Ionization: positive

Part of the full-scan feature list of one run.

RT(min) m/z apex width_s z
8.63 158.968 8.9e1 76 -
8.83 130.971 4.7e1 12 -
8.87 128.958 5.1e1 27 -
9.01 418.235 9.3e1 19 -
9.01 432.249 9.1e1 5 -
9.02 388.200 9.1e1 6 -
9.03 387.191 3.2e2 14 -
9.04 409.171 5.6e1 3 -
9.07 158.970 6.6e1 9 -
9.08 141.965 1.3e2 123 -
9.12 432.251 7.3e1 15 -
9.15 388.194 5.2e1 8 -
9.18 158.967 6.7e1 16 -
9.30 158.969 7.4e1 13 -
9.30 112.020 4.7e1 83 -
9.45 112.021 4.8e1 4 -
9.46 158.970 5.7e1 4 -
9.60 158.968 6.9e1 29 -
10.16 158.968 6.2e1 9 -
10.22 353.279 5.1e1 6 -
10.28 158.969 5.8e1 26 -
10.37 519.340 4.6e1 7 -
10.44 353.279 1.0e2 10 -
10.44 694.418 4.4e1 6 -
10.45 141.967 9.3e1 6 -
10.47 730.296 4.5e1 10 -
10.55 113.969 5.7e1 37 -
10.60 519.343 8.8e1 6 -
10.61 476.292 8.7e1 10 -
10.63 518.335 2.8e2 11 1
10.72 158.968 5.0e1 26 -
10.85 476.288 4.6e1 6 -
10.91 277.225 8.8e1 11 -
10.91 141.963 8.0e1 4 1
10.92 158.965 4.5e1 6 -
10.98 333.254 7.9e1 13 -
11.04 158.967 4.6e1 9 -
11.11 478.302 7.9e1 7 -
11.29 487.260 7.1e1 5 -
11.31 487.252 7.6e1 10 -
11.35 333.250 5.4e1 5 -
11.38 478.303 2.4e2 11 1
11.38 113.969 5.1e1 12 -
11.40 521.352 1.9e2 10 -
11.42 520.348 6.4e2 10 -
11.42 579.299 5.3e1 12 -
11.44 579.289 4.7e1 6 -
11.47 353.279 8.6e1 9 -
11.48 487.254 4.5e1 3 -
11.52 487.260 4.8e1 3 -
11.62 353.283 4.7e1 3 -
11.64 522.307 4.9e1 4 -
11.64 335.267 4.6e1 10 -
11.68 141.964 8.1e1 7 -
11.69 279.241 4.9e1 7 -
11.70 279.238 5.9e1 9 -
11.83 113.970 4.7e1 22 -
11.94 141.967 8.7e1 25 -
11.95 139.995 5.2e1 8 -
11.96 357.274 5.1e1 8 -
11.97 401.300 6.3e1 7 -
12.00 357.269 4.7e1 11 1
12.07 496.349 1.6e2 13 1
12.11 113.970 4.9e1 43 -
12.12 401.299 4.8e1 7 -
12.23 139.992 4.9e1 18 -
12.24 184.992 4.6e1 14 -
12.26 100.512 4.7e1 22 -
12.33 139.992 5.1e1 8 -
12.40 139.994 5.6e1 31 -
12.41 522.364 5.4e1 6 -
12.43 184.993 5.0e1 16 -
12.48 141.966 7.7e1 34 -
12.57 182.984 4.4e1 4 -
12.75 139.994 5.7e1 24 -
12.82 141.970 7.4e1 4 -
12.83 184.991 5.0e1 8 -
12.83 111.524 4.8e1 25 -
12.90 143.967 5.0e1 7 -
12.99 182.973 5.0e1 6 -
13.05 184.993 6.2e1 20 -
13.11 111.525 4.6e1 14 -
13.16 141.965 6.2e1 11 -
13.23 311.267 4.9e1 2 -
13.32 465.272 4.8e1 15 -
13.33 311.269 1.3e2 29 -
13.33 143.968 5.2e1 6 -
13.42 184.993 6.0e1 28 -
13.50 143.965 5.0e1 13 -
13.51 182.969 5.2e1 5 -
13.55 141.964 5.1e1 10 -
13.56 139.997 7.8e1 9 -
13.68 143.966 6.2e1 10 -
13.69 141.002 4.5e1 11 -
13.71 243.897 4.6e1 7 -
13.83 182.973 4.8e1 4 -
13.83 141.967 5.5e1 6 -
13.84 100.515 6.9e1 5 -
13.89 143.969 5.4e1 6 -
13.95 184.993 7.2e1 20 -
14.02 143.965 7.0e1 13 -
14.08 143.969 6.0e1 7 -
14.10 182.971 4.8e1 15 -
14.15 465.274 1.2e2 7 -
14.21 447.264 1.1e2 30 1
14.22 465.270 1.2e2 5 -
14.31 141.985 5.5e1 3 -
14.31 141.000 5.1e1 14 -
14.35 143.968 6.2e1 18 -
14.44 465.270 8.4e1 3 -
14.48 313.283 4.8e1 5 -
14.51 313.286 5.1e1 14 -
14.59 465.273 8.9e1 18 -
14.60 447.271 7.0e1 5 -
14.63 243.891 5.1e1 6 -
14.67 637.320 1.5e2 6 1
14.74 447.259 7.1e1 8 -
14.93 186.990 4.5e1 10 -
14.98 141.001 6.8e1 14 -
14.98 245.891 5.7e1 17 -
14.98 186.985 5.3e1 8 -
15.04 186.991 5.3e1 4 -
15.07 284.923 5.5e1 19 -
15.10 111.020 7.8e2 62 -
15.10 243.894 1.1e2 12 -
15.10 182.970 8.1e1 16 -
15.11 224.000 6.0e1 8 -
15.12 141.982 1.2e2 5 -
15.12 223.996 6.1e1 13 -
15.13 100.016 6.2e1 44 -
15.15 143.967 1.1e2 38 -
15.15 245.892 5.0e1 3 -
15.16 112.020 4.0e2 53 -
15.16 141.989 8.7e1 6 -
15.16 145.963 5.2e1 22 -
15.17 100.513 2.3e2 47 -
15.17 139.994 1.9e2 49 -
15.17 115.971 6.2e1 35 -
15.18 113.021 9.2e1 43 -
15.20 111.526 1.4e2 45 -
15.20 141.002 7.6e1 36 -
15.20 101.512 4.4e1 39 -
15.20 141.965 4.8e1 3 -
15.27 143.968 1.1e2 31 -
15.27 112.523 8.2e1 42 -
15.28 184.993 1.2e2 76 -
15.28 182.973 8.0e1 5 1
15.29 524.525 4.5e1 5 -
15.36 536.533 4.6e1 14 1
15.37 182.971 8.4e1 26 -
15.37 144.989 6.2e1 17 -
15.39 223.999 5.5e1 13 -
15.39 186.990 5.2e1 20 -
15.40 534.512 4.5e1 6 -
15.42 524.531 4.7e1 8 -
15.48 578.571 4.5e1 4 -
15.51 550.548 4.9e1 5 -
15.53 568.590 4.5e1 9 1
15.54 566.577 5.9e1 15 -
15.57 552.557 5.5e1 8 -
15.58 112.522 5.6e1 18 -
15.59 562.543 4.7e1 5 -
15.59 566.571 6.3e1 5 -
15.60 406.343 7.3e1 3 -
15.60 540.562 4.6e1 4 -
15.64 650.667 4.6e1 14 -
15.65 594.607 4.7e1 9 -
15.66 384.356 6.8e1 8 -
15.67 338.353 2.1e2 11 1
15.67 406.341 1.1e2 5 -
15.67 550.542 5.7e1 18 -
15.69 141.005 5.2e1 4 -
15.69 141.990 6.2e1 6 -
15.70 566.577 6.1e1 19 -
15.70 590.579 5.0e1 5 -
15.71 763.458 7.1e1 3 1
15.71 576.558 5.6e1 19 -
15.71 550.552 5.5e1 17 1
15.71 554.572 4.8e1 8 -
15.72 758.512 6.0e1 5 -
15.72 624.647 4.8e1 21 -
15.73 606.606 4.9e1 18 -
15.73 141.001 4.9e1 16 -
15.75 552.563 6.3e1 11 -
15.75 562.551 4.7e1 11 -
15.75 536.528 5.7e1 14 -
15.76 578.575 6.8e1 6 -
15.76 580.594 5.9e1 17 -
15.76 548.535 4.8e1 4 -
15.79 578.580 6.4e1 55 1
15.79 590.580 6.2e1 5 -
15.79 562.541 5.2e1 3 1
15.79 395.234 5.0e1 7 -
15.80 636.661 4.6e1 16 -
15.80 564.567 6.3e1 3 -
15.80 592.598 5.9e1 6 -
15.80 620.626 4.9e1 3 -
15.81 606.610 5.7e1 17 -
15.83 338.355 8.0e1 3 -
15.84 182.973 5.9e1 24 -
